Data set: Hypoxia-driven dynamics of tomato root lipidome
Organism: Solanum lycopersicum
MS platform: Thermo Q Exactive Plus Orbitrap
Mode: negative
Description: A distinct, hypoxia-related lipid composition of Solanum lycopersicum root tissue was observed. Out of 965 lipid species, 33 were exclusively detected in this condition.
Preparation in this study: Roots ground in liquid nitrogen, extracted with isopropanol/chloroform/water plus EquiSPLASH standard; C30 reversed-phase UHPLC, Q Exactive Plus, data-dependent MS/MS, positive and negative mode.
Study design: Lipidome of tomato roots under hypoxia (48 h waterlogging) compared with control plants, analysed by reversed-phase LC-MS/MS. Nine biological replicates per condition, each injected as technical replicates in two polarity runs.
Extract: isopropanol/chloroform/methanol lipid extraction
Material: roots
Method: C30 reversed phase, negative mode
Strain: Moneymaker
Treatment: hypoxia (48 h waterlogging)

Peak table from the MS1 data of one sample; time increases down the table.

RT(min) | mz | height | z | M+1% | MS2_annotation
3.39 | 116.920 | 9.3e5 | - | - |
3.46 | 132.922 | 3.2e6 | - | - |
3.46 | 116.920 | 1.0e6 | - | - |
3.59 | 116.920 | 8.7e5 | - | - |
3.73 | 100.932 | 2.1e6 | - | - |
3.81 | 422.140 | 1.7e6 | 1 | 30 |
3.86 | 271.228 | 9.4e5 | 1 | 20 |
3.93 | 116.920 | 1.0e6 | - | - |
3.94 | 100.932 | 1.9e6 | - | - |
3.97 | 116.920 | 8.4e5 | - | - |
4.03 | 100.932 | 1.9e6 | - | - |
4.11 | 100.932 | 1.9e6 | - | - |
4.13 | 116.920 | 1.0e6 | - | - |
4.14 | 100.932 | 1.8e6 | - | - |
4.23 | 100.932 | 2.0e6 | - | - |
4.28 | 116.920 | 9.2e5 | - | - |
4.32 | 100.932 | 1.8e6 | - | - |
4.33 | 116.920 | 1.1e6 | - | - |
4.34 | 212.910 | 7.3e5 | - | - |
4.35 | 100.932 | 2.1e6 | - | - |
4.55 | 116.920 | 1.2e6 | - | - |
4.59 | 132.922 | 3.4e6 | - | - |
4.59 | 100.932 | 2.2e6 | - | - |
4.59 | 116.920 | 1.2e6 | - | - |
4.80 | 116.920 | 7.9e5 | - | - |
4.91 | 132.922 | 2.8e6 | - | - |
4.92 | 159.975 | 1.5e6 | - | - |
4.94 | 379.158 | 1.4e6 | 1 | 22 |
4.94 | 158.974 | 1.4e7 | 1 | 3 |
4.94 | 156.980 | 7.1e5 | 1 | 4 |
4.96 | 424.156 | 2.9e6 | 1 | 29 |
4.99 | 116.920 | 8.3e5 | - | - |
5.01 | 100.932 | 1.9e6 | - | - |
5.04 | 100.932 | 1.9e6 | - | - |
5.04 | 116.920 | 1.2e6 | - | - |
5.11 | 116.920 | 1.2e6 | - | - |
5.14 | 100.932 | 2.2e6 | - | - |
5.18 | 132.922 | 3.4e6 | - | - |
5.24 | 116.920 | 1.1e6 | - | - |
5.25 | 100.932 | 2.1e6 | - | - |
5.25 | 118.923 | 6.8e5 | - | - |
5.25 | 149.936 | 6.6e5 | - | - |
5.37 | 100.932 | 1.9e6 | - | - |
5.42 | 116.920 | 1.1e6 | - | - |
5.47 | 100.932 | 2.0e6 | - | - |
5.47 | 173.925 | 5.9e5 | - | - |
5.48 | 116.920 | 1.2e6 | - | - |
5.49 | 116.920 | 1.1e6 | - | - |
5.56 | 132.922 | 3.3e6 | - | - |
5.56 | 142.928 | 5.9e5 | 1 | 3 |
5.59 | 100.932 | 2.1e6 | - | - |
5.69 | 132.922 | 3.2e6 | - | - |
5.69 | 100.932 | 2.0e6 | - | - |
5.71 | 116.920 | 1.1e6 | - | - |
5.81 | 149.936 | 6.5e5 | - | - |
5.82 | 132.922 | 2.9e6 | - | - |
5.86 | 100.932 | 1.8e6 | - | - |
6.01 | 100.932 | 1.7e6 | - | - |
6.01 | 116.920 | 9.0e5 | - | - |
6.05 | 132.922 | 2.4e6 | - | - |
6.12 | 132.922 | 2.2e6 | - | - |
6.13 | 158.974 | 1.2e7 | 1 | 3 |
6.13 | 400.156 | 2.2e6 | 1 | 26 |
6.13 | 355.158 | 1.5e6 | 1 | 15 |
6.13 | 159.975 | 1.3e6 | 1 | 10 |
6.13 | 156.980 | 6.5e5 | 1 | 3 |
6.17 | 116.920 | 7.7e5 | - | - |
6.21 | 116.919 | 7.8e5 | - | - |
6.23 | 132.922 | 2.4e6 | - | - |
6.23 | 116.920 | 8.8e5 | - | - |
6.26 | 116.920 | 8.4e5 | - | - |
6.26 | 100.932 | 1.8e6 | - | - |
6.32 | 132.922 | 3.0e6 | - | - |
6.40 | 116.920 | 9.6e5 | - | - |
6.44 | 426.172 | 1.2e6 | - | - |
6.46 | 132.922 | 2.8e6 | - | - |
6.49 | 100.932 | 2.2e6 | - | - |
6.58 | 116.920 | 9.9e5 | - | - |
6.63 | 100.932 | 1.9e6 | - | - |
6.64 | 132.922 | 3.3e6 | - | - |
6.64 | 116.920 | 1.2e6 | - | - |
6.64 | 118.923 | 6.2e5 | - | - |
6.68 | 100.932 | 2.1e6 | - | - |
6.73 | 116.920 | 8.3e5 | - | - |
6.81 | 132.922 | 3.3e6 | - | - |
6.81 | 116.920 | 1.1e6 | - | - |
6.86 | 132.922 | 2.9e6 | - | - |
6.88 | 116.920 | 9.6e5 | - | - |
6.92 | 112.984 | 2.2e7 | 1 | 2 |
6.92 | 414.172 | 9.2e5 | 1 | 27 |
6.99 | 100.932 | 2.0e6 | - | - |
6.99 | 116.920 | 1.0e6 | - | - |
7.05 | 116.920 | 1.1e6 | - | - |
7.17 | 132.922 | 3.3e6 | - | - |
7.24 | 100.932 | 1.9e6 | - | - |
7.25 | 118.923 | 6.2e5 | - | - |
7.30 | 116.920 | 9.6e5 | - | - |
7.35 | 100.932 | 2.0e6 | - | - |
7.35 | 132.922 | 3.3e6 | - | - |
7.48 | 100.932 | 2.1e6 | - | - |
7.48 | 116.920 | 1.2e6 | - | - |
7.55 | 132.922 | 3.6e6 | - | - |
7.55 | 100.932 | 2.2e6 | - | - |
7.55 | 116.920 | 1.2e6 | - | - |
7.55 | 145.922 | 1.2e6 | - | - |
7.55 | 117.927 | 6.7e5 | - | - |
7.55 | 117.935 | 6.2e5 | - | - |
7.65 | 132.922 | 3.1e6 | - | - |
7.73 | 116.920 | 1.1e6 | - | - |
7.73 | 132.922 | 3.4e6 | - | - |
7.78 | 132.922 | 3.2e6 | 1 | 0 |
7.78 | 212.910 | 1.0e6 | - | - |
7.80 | 116.920 | 9.2e5 | - | - |
7.92 | 100.932 | 2.0e6 | - | - |
7.96 | 116.920 | 1.0e6 | - | - |
8.08 | 132.922 | 3.2e6 | - | - |
8.16 | 116.920 | 1.0e6 | - | - |
8.24 | 132.922 | 2.8e6 | - | - |
8.31 | 100.932 | 1.8e6 | - | - |
8.32 | 116.920 | 9.3e5 | - | - |
8.36 | 116.920 | 7.9e5 | - | - |
8.39 | 132.922 | 2.8e6 | - | - |
8.42 | 116.920 | 8.7e5 | - | - |
8.48 | 132.922 | 2.1e6 | - | - |
8.57 | 132.922 | 2.7e6 | - | - |
8.57 | 116.920 | 9.9e5 | - | - |
8.61 | 132.922 | 2.6e6 | - | - |
8.65 | 100.932 | 1.5e6 | - | - |
8.65 | 116.920 | 8.4e5 | - | - |
8.68 | 794.498 | 9.8e5 | 1 | 50 | PC 34:6, C42H72NO8P [M+HCOO]-
8.74 | 536.372 | 2.8e6 | 1 | 31 |
8.76 | 736.493 | 6.8e5 | 1 | 46 | C41H72NO8P [M-H]-
8.79 | 409.311 | 3.0e6 | 1 | 30 |
8.83 | 116.920 | 1.0e6 | - | - |
8.91 | 132.922 | 3.0e6 | 1 | 0 |
8.93 | 116.920 | 9.3e5 | - | - |
8.97 | 116.920 | 9.8e5 | - | - |
8.99 | 100.932 | 1.9e6 | - | - |
8.99 | 706.446 | 7.4e5 | 1 | 41 | PE 34:6, C39H66NO8P [M-H]-
9.00 | 116.920 | 8.5e5 | - | - |
9.01 | 132.922 | 2.8e6 | - | - |
9.07 | 116.920 | 6.5e5 | - | - |
9.09 | 132.922 | 2.4e6 | - | - |
9.09 | 100.932 | 1.5e6 | - | - |
9.12 | 132.922 | 2.4e6 | - | - |
9.14 | 132.922 | 2.7e6 | - | - |
9.14 | 100.932 | 1.5e6 | - | - |
9.14 | 116.920 | 8.8e5 | - | - |
9.19 | 116.920 | 7.3e5 | - | - |
9.27 | 132.922 | 2.7e6 | - | - |
9.27 | 100.932 | 1.7e6 | - | - |
9.28 | 116.920 | 9.0e5 | 1 | 8 |
9.40 | 132.922 | 1.5e6 | - | - |
9.45 | 132.922 | 1.4e6 | - | - |
9.45 | 100.932 | 9.1e5 | - | - |
9.50 | 822.529 | 4.5e6 | 1 | 50 | PC 36:6, C44H76NO8P [M+HCOO]-
9.55 | 132.922 | 1.6e6 | - | - |
9.58 | 981.579 | 2.0e6 | 1 | 60 |
9.59 | 855.503 | 8.0e5 | 1 | 52 | PI 36:5, C45H77O13P [M-H]-
9.62 | 132.922 | 1.8e6 | - | - |
9.69 | 738.508 | 1.2e6 | 1 | 45 |
9.71 | 132.922 | 2.4e6 | 1 | 1 |
9.71 | 550.388 | 9.6e5 | 1 | 32 | LPE 23:0, C28H58NO7P [M-H]-
9.71 | 100.932 | 1.5e6 | - | - |
9.85 | 734.477 | 2.7e6 | 1 | 45 | PE 36:6, C41H70NO8P [M-H]-
9.89 | 355.322 | 1.7e6 | 1 | 22 |
9.90 | 116.920 | 8.0e5 | - | - |
9.96 | 116.920 | 9.7e5 | - | - |
9.98 | 132.922 | 2.9e6 | - | - |
9.98 | 100.932 | 1.7e6 | - | - |
9.98 | 212.910 | 9.7e5 | - | - |
9.98 | 116.920 | 9.2e5 | - | - |
9.98 | 226.978 | 6.1e5 | - | - |
10.05 | 132.922 | 2.9e6 | - | - |
10.12 | 132.922 | 2.8e6 | - | - |
10.12 | 100.932 | 1.7e6 | - | - |
10.12 | 116.920 | 1.0e6 | - | - |
10.16 | 116.920 | 7.9e5 | 1 | 9 |
10.31 | 116.920 | 7.1e5 | - | - |
10.53 | 824.545 | 1.1e7 | 1 | 48 | PC 36:5, C44H78NO8P [M+HCOO]-
10.60 | 819.528 | 1.9e6 | 1 | 51 |
10.62 | 831.503 | 4.5e6 | 1 | 49 | PI 34:3, C43H77O13P [M-H]-
10.62 | 857.519 | 9.3e5 | 1 | 52 |
10.71 | 564.403 | 2.0e6 | 1 | 33 |
10.71 | 693.450 | 1.1e6 | 1 | 40 | PA 36:5, C39H67O8P [M-H]-
10.71 | 100.932 | 8.9e5 | - | - |
10.75 | 808.514 | 6.1e5 | 1 | 47 |
10.95 | 736.492 | 1.1e7 | 1 | 46 | PE 36:5, C41H72NO8P [M-H]-
11.02 | 100.932 | 9.8e5 | - | - |
11.03 | 132.922 | 1.5e6 | - | - |
11.06 | 100.932 | 1.1e6 | - | - |
11.10 | 743.487 | 1.4e6 | 1 | 44 | PG 34:3, C40H73O10P [M-H]-
11.10 | 116.919 | 6.7e5 | - | - |
11.11 | 132.922 | 1.8e6 | - | - |
11.15 | 132.922 | 1.9e6 | - | - |
11.17 | 116.919 | 5.9e5 | - | - |
11.18 | 132.922 | 1.7e6 | - | - |
11.20 | 158.974 | 8.3e6 | - | - |
11.22 | 826.530 | 1.3e6 | 1 | 48 |
11.23 | 758.542 | 1.2e7 | 1 | 46 | C41H76NO11-
11.23 | 872.520 | 1.6e6 | 1 | 59 |
11.23 | 712.535 | 6.5e5 | 1 | 43 |
11.23 | 775.533 | 6.0e5 | 1 | 43 |
11.26 | 845.519 | 1.6e6 | 1 | 48 | PI 35:3, C44H79O13P [M-H]-
11.28 | 132.922 | 2.1e6 | - | - |
11.29 | 158.974 | 9.2e6 | 1 | 3 |
11.29 | 159.975 | 1.1e6 | 1 | 9 |
11.36 | 132.922 | 2.4e6 | - | - |
11.38 | 115.919 | 6.6e6 | - | - |
11.38 | 144.922 | 6.3e6 | - | - |
11.38 | 116.927 | 3.6e6 | - | - |
11.39 | 189.920 | 6.2e5 | - | - |
11.41 | 212.910 | 7.8e5 | - | - |
11.42 | 132.922 | 2.2e6 | - | - |
11.42 | 100.932 | 1.5e6 | - | - |
11.42 | 116.920 | 7.8e5 | 1 | 7 |
11.42 | 145.922 | 6.8e5 | 1 | 11 |
11.42 | 112.984 | 2.3e7 | 1 | 2 |
11.68 | 788.545 | 7.2e5 | 1 | 49 | PC 33:2, C41H78NO8P [M+HCOO]-
11.69 | 826.561 | 1.2e7 | 1 | 49 |
11.70 | 800.545 | 4.1e6 | 1 | 45 | PC 34:3, C42H78NO8P [M+HCOO]-
11.70 | 757.503 | 6.7e5 | - | - | PG 35:3, C41H75O10P [M-H]-
11.74 | 833.519 | 8.0e6 | 1 | 48 | PI 34:2, C43H79O13P [M-H]-
11.77 | 821.543 | 8.0e5 | 1 | 52 |
11.86 | 695.466 | 1.1e6 | - | - |
11.86 | 810.530 | 1.1e6 | 1 | 49 |
11.89 | 132.922 | 8.8e5 | - | - |
11.92 | 772.558 | 2.1e6 | 1 | 49 | C42H78NO11-
11.97 | 132.922 | 9.1e5 | - | - |
12.02 | 383.353 | 2.6e6 | 1 | 27 |
12.03 | 132.922 | 8.1e5 | - | - |
12.08 | 132.922 | 7.5e5 | - | - |
12.19 | 738.508 | 1.2e7 | 1 | 46 | PE 36:4, C41H74NO8P [M-H]-
12.21 | 712.493 | 4.4e6 | 1 | 44 | PE 34:3, C39H72NO8P [M-H]-
12.24 | 745.503 | 3.6e6 | 1 | 45 | PG 34:2, C40H75O10P [M-H]-
12.27 | 782.638 | 6.0e5 | 1 | 45 |
12.29 | 132.922 | 7.9e5 | - | - |
12.36 | 840.576 | 1.0e6 | 1 | 49 |
12.42 | 814.561 | 2.4e6 | 1 | 49 | PC 35:3, C43H80NO8P [M+HCOO]-
12.43 | 847.534 | 3.3e6 | 1 | 49 | PI 35:2, C44H81O13P [M-H]-
12.46 | 132.922 | 9.1e5 | - | - |
12.49 | 700.493 | 8.1e5 | 1 | 45 | PE 33:2, C38H72NO8P [M-H]-
12.53 | 132.922 | 1.3e6 | - | - |
12.58 | 132.922 | 1.3e6 | - | - |
12.62 | 100.932 | 9.4e5 | - | - |
12.65 | 112.984 | 2.2e7 | 1 | 2 |
12.65 | 158.974 | 5.9e6 | 1 | 3 |
12.65 | 115.919 | 4.3e6 | 1 | 0 |
12.65 | 144.922 | 3.5e6 | - | - |
12.65 | 116.927 | 2.4e6 | - | - |
12.65 | 132.922 | 1.5e6 | - | - |
12.66 | 740.547 | 2.0e6 | 1 | 44 |
12.66 | 159.975 | 7.0e5 | 1 | 9 |
12.71 | 132.922 | 1.4e6 | - | - |
12.76 | 726.508 | 1.3e6 | 1 | 46 | C40H74NO8P [M-H]-
12.95 | 759.518 | 1.1e6 | 1 | 46 | PG 35:2, C41H77O10P [M-H]-
12.97 | 802.561 | 1.2e7 | 1 | 47 |
13.03 | 823.558 | 7.8e5 | 1 | 51 |
13.07 | 961.611 | 6.9e5 | 1 | 55 |
13.08 | 112.984 | 9.0e6 | - | - |
13.14 | 112.984 | 1.4e7 | 1 | 2 |
13.14 | 786.529 | 9.1e5 | 1 | 48 |
13.17 | 828.576 | 3.0e6 | 1 | 49 |
13.21 | 112.984 | 1.4e7 | - | - |
13.21 | 158.974 | 2.2e6 | - | - |
13.22 | 575.539 | 8.4e6 | 1 | 37 |
13.22 | 643.526 | 2.8e6 | 1 | 39 |
13.26 | 689.516 | 7.2e5 | 1 | 48 |
13.27 | 671.466 | 1.2e6 | 1 | 42 |
13.27 | 132.922 | 8.0e5 | - | - |
13.44 | 132.922 | 7.9e5 | - | - |
13.44 | 797.605 | 6.1e5 | 1 | 43 |
13.47 | 132.922 | 7.4e5 | - | - |
13.52 | 714.508 | 1.7e7 | 1 | 43 | PE 34:2, C39H74NO8P [M-H]-
13.52 | 721.503 | 9.3e5 | 1 | 42 | PG 32:0, C38H75O10P [M-H]-
13.65 | 740.524 | 1.6e6 | 1 | 46 | PE 36:3, C41H76NO8P [M-H]-
13.71 | 816.576 | 5.6e6 | 1 | 49 | PC 35:2, C43H82NO8P [M+HCOO]-
13.79 | 828.576 | 6.3e5 | - | - |
13.91 | 100.932 | 6.5e5 | - | - |
13.92 | 842.592 | 7.5e5 | 1 | 50 |
13.97 | 709.552 | 1.4e6 | 1 | 40 |
13.98 | 443.353 | 7.9e5 | 1 | 31 |
14.00 | 132.922 | 1.1e6 | - | - |
14.05 | 132.922 | 1.3e6 | - | - |
14.07 | 100.932 | 8.3e5 | - | - |
14.25 | 728.524 | 6.6e6 | 1 | 45 | PE 35:2, C40H76NO8P [M-H]-
14.33 | 740.524 | 1.0e6 | 1 | 44 | PE 36:3, C41H76NO8P [M-H]-
14.34 | 100.932 | 6.6e5 | - | - |
14.37 | 132.922 | 1.1e6 | - | - |
14.37 | 100.932 | 6.3e5 | - | - |
14.45 | 411.384 | 6.8e5 | 1 | 29 |
14.54 | 804.576 | 2.4e6 | 1 | 47 |
14.66 | 132.922 | 9.2e5 | - | - |
14.75 | 433.369 | 3.5e6 | 1 | 30 | C28H49O3-
14.75 | 830.592 | 2.1e6 | 1 | 48 | PC 36:2, C44H84NO8P [M+HCOO]-
14.78 | 100.932 | 6.3e5 | - | - |
14.79 | 132.922 | 1.1e6 | - | - |
14.81 | 547.362 | 6.5e5 | 1 | 39 |
14.85 | 100.932 | 1.0e6 | - | - |
14.86 | 132.922 | 1.8e6 | - | - |
14.86 | 116.919 | 6.7e5 | - | - |
14.88 | 144.922 | 4.6e6 | - | - |
14.88 | 226.978 | 6.5e5 | - | - |
14.90 | 158.974 | 6.1e6 | - | - |
14.90 | 115.919 | 5.6e6 | - | - |
14.90 | 116.927 | 2.9e6 | 1 | 0 |
14.90 | 159.975 | 7.1e5 | 1 | 9 |
14.91 | 116.919 | 6.5e5 | 1 | 8 |
14.93 | 212.910 | 7.2e5 | - | - |
14.94 | 132.922 | 1.8e6 | - | - |
15.10 | 716.524 | 1.1e6 | 1 | 43 | PE 34:1, C39H76NO8P [M-H]-
15.12 | 742.540 | 6.5e5 | 1 | 50 |
15.17 | 830.592 | 2.8e6 | 1 | 51 | PC 36:2, C44H84NO8P [M+HCOO]-
15.30 | 818.592 | 1.2e6 | 1 | 52 |
15.37 | 132.922 | 1.5e6 | - | - |
15.41 | 132.922 | 1.6e6 | - | - |
15.47 | 132.922 | 1.8e6 | - | - |
15.51 | 116.919 | 6.0e5 | - | - |
15.59 | 132.922 | 1.6e6 | - | - |
15.68 | 132.922 | 1.3e6 | - | - |
15.72 | 742.540 | 3.4e6 | 1 | 46 |
15.79 | 132.922 | 1.8e6 | - | - |
15.85 | 132.922 | 2.1e6 | - | - |
15.86 | 116.919 | 7.3e5 | - | - |
15.89 | 730.540 | 7.0e5 | 1 | 41 | PE 35:1, C40H78NO8P [M-H]-
15.91 | 116.920 | 6.8e5 | - | - |
15.96 | 132.922 | 1.9e6 | - | - |
16.00 | 116.919 | 6.9e5 | - | - |
16.03 | 132.922 | 2.0e6 | - | - |
16.14 | 132.922 | 2.4e6 | - | - |
16.19 | 132.922 | 2.6e6 | - | - |
16.27 | 814.561 | 6.8e5 | - | - | C44H82NO10P [M-H]-
16.28 | 158.974 | 8.5e6 | - | - |
16.28 | 132.922 | 2.6e6 | - | - |
16.28 | 100.932 | 1.7e6 | - | - |
16.44 | 116.920 | 8.0e5 | - | - |
16.48 | 116.920 | 8.8e5 | - | - |
16.49 | 471.384 | 3.2e6 | 1 | 34 |
16.49 | 100.932 | 1.6e6 | - | - |
16.60 | 768.555 | 6.6e5 | - | - | PE 38:3, C43H80NO8P [M-H]-
16.61 | 116.920 | 8.5e5 | - | - |
16.63 | 116.920 | 7.1e5 | - | - |
16.79 | 832.608 | 8.1e5 | 1 | 49 |
16.82 | 100.932 | 1.1e6 | - | - |
16.85 | 113.987 | 5.8e5 | - | - |
16.92 | 100.932 | 1.3e6 | - | - |
16.94 | 132.922 | 2.1e6 | - | - |
16.94 | 860.647 | 7.2e5 | 1 | 48 | C47H90NO12-
16.94 | 116.919 | 7.0e5 | - | - |
17.22 | 132.922 | 2.6e6 | 1 | 1 |
17.22 | 100.932 | 1.6e6 | - | - |
17.22 | 145.922 | 7.7e5 | - | - |
17.26 | 116.919 | 9.1e5 | - | - |
17.28 | 117.935 | 5.8e5 | - | - |
17.51 | 100.932 | 1.2e6 | - | - |
17.55 | 132.922 | 2.1e6 | - | - |
17.55 | 113.987 | 5.9e5 | - | - |
17.56 | 100.932 | 1.4e6 | - | - |
17.65 | 132.922 | 2.3e6 | - | - |
17.66 | 113.987 | 6.1e5 | - | - |
17.67 | 100.932 | 1.5e6 | - | - |
17.81 | 116.919 | 7.2e5 | - | - |
17.88 | 116.919 | 7.8e5 | - | - |
17.95 | 116.919 | 7.3e5 | - | - |
17.98 | 771.574 | 1.0e6 | - | - |
17.98 | 116.919 | 6.7e5 | - | - |
17.98 | 113.987 | 6.1e5 | - | - |
18.01 | 770.571 | 2.1e6 | - | - |
18.07 | 116.919 | 7.6e5 | - | - |
18.10 | 132.922 | 2.3e6 | - | - |
18.11 | 116.919 | 8.8e5 | - | - |
18.11 | 117.935 | 6.0e5 | - | - |
18.14 | 100.932 | 1.7e6 | - | - |
18.15 | 116.919 | 8.9e5 | - | - |
18.20 | 145.922 | 8.2e5 | 1 | 11 |
18.21 | 144.922 | 7.1e6 | - | - |
18.21 | 116.927 | 4.7e6 | - | - |
18.21 | 132.922 | 2.7e6 | - | - |
18.21 | 116.919 | 1.0e6 | 1 | 7 |
18.21 | 117.935 | 6.3e5 | - | - |
18.32 | 116.919 | 8.5e5 | - | - |
18.34 | 766.581 | 9.6e5 | 1 | 44 |
18.36 | 698.594 | 6.6e5 | 1 | 46 | C41H80NO7-
18.37 | 116.920 | 8.2e5 | - | - |
18.42 | 116.919 | 7.9e5 | - | - |
18.50 | 842.591 | 1.1e6 | 1 | 51 | PS 40:2, C46H86NO10P [M-H]-
18.52 | 113.987 | 5.9e5 | - | - |
18.54 | 116.919 | 7.5e5 | - | - |
18.64 | 132.922 | 2.5e6 | - | - |
18.65 | 100.932 | 1.6e6 | - | - |
18.69 | 116.919 | 8.7e5 | - | - |
18.71 | 132.922 | 2.5e6 | - | - |
18.71 | 226.978 | 1.1e6 | 1 | 5 |
18.75 | 116.919 | 8.3e5 | - | - |
18.76 | 117.935 | 5.9e5 | - | - |
18.79 | 116.920 | 7.5e5 | - | - |
18.88 | 116.919 | 7.6e5 | - | - |
18.90 | 796.586 | 1.2e6 | 1 | 48 | PE 40:3, C45H84NO8P [M-H]-
18.93 | 116.919 | 8.4e5 | - | - |
19.00 | 116.919 | 9.3e5 | - | - |
